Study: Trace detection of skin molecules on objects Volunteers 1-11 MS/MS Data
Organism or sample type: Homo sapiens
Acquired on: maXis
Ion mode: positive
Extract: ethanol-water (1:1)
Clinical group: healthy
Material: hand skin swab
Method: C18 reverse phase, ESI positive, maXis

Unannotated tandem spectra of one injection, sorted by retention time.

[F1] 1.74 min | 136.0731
(96.0995, 9),(117.0929, 6),(124.0508, 9),(126.0406, 8),(128.1618, 5),(132.0204, 8),(136.0736, 100)

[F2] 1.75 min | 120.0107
(84.0190, 18),(96.9975, 33),(97.0121, 12),(120.0123, 100)

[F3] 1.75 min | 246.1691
(135.0501, 72),(136.0720, 32),(138.1364, 32),(145.0033, 38),(185.0824, 34),(201.1368, 38),(210.1432, 34),(216.9762, 38),(232.9480, 34),(246.1727, 100)

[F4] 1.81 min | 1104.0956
(181.0566, 24),(183.1003, 100),(185.0789, 47),(191.0389, 26),(357.2063, 27),(748.2064, 25),(756.2359, 26),(845.0054, 28),(868.9460, 26),(943.9810, 63)

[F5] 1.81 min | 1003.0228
(81.9229, 39),(460.4673, 30),(481.7045, 45),(677.9573, 28),(722.5454, 30),(740.8421, 36),(789.9559, 25),(813.8807, 28),(834.9468, 30),(943.9929, 100)

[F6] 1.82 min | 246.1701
(115.0380, 35),(135.0540, 39),(187.0974, 34),(203.0282, 33),(203.9247, 32),(221.2270, 38),(224.9581, 48),(232.0805, 56),(241.9424, 40),(246.1699, 100)

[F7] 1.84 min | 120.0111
(78.9831, 22),(96.9984, 19),(98.1240, 6),(106.0318, 19),(108.0400, 21),(109.0782, 13),(120.0105, 100)

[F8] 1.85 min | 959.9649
(436.9277, 16),(652.6068, 16),(741.8283, 15),(761.6829, 18),(782.7452, 23),(806.5444, 16),(862.0950, 22),(912.8792, 15),(941.0054, 15),(959.9702, 100)

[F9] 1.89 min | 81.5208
(79.0177, 100),(80.0134, 80)

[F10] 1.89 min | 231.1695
(150.9205, 88),(160.9858, 79),(174.0892, 100),(175.0536, 98),(187.0220, 81),(187.1989, 79),(191.9416, 75),(203.0310, 83),(219.0581, 87),(231.1679, 75)

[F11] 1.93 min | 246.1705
(85.0245, 37),(89.0564, 24),(125.0309, 34),(135.0562, 20),(136.0704, 23),(187.0965, 36),(187.1441, 36),(229.9309, 30),(231.0602, 28),(246.1686, 100)

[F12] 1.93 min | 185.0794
(84.9567, 38),(88.9344, 42),(101.9631, 51),(116.9722, 42),(133.9812, 40),(139.0704, 42),(141.0735, 54),(142.9744, 54),(176.9770, 41),(185.0780, 100)
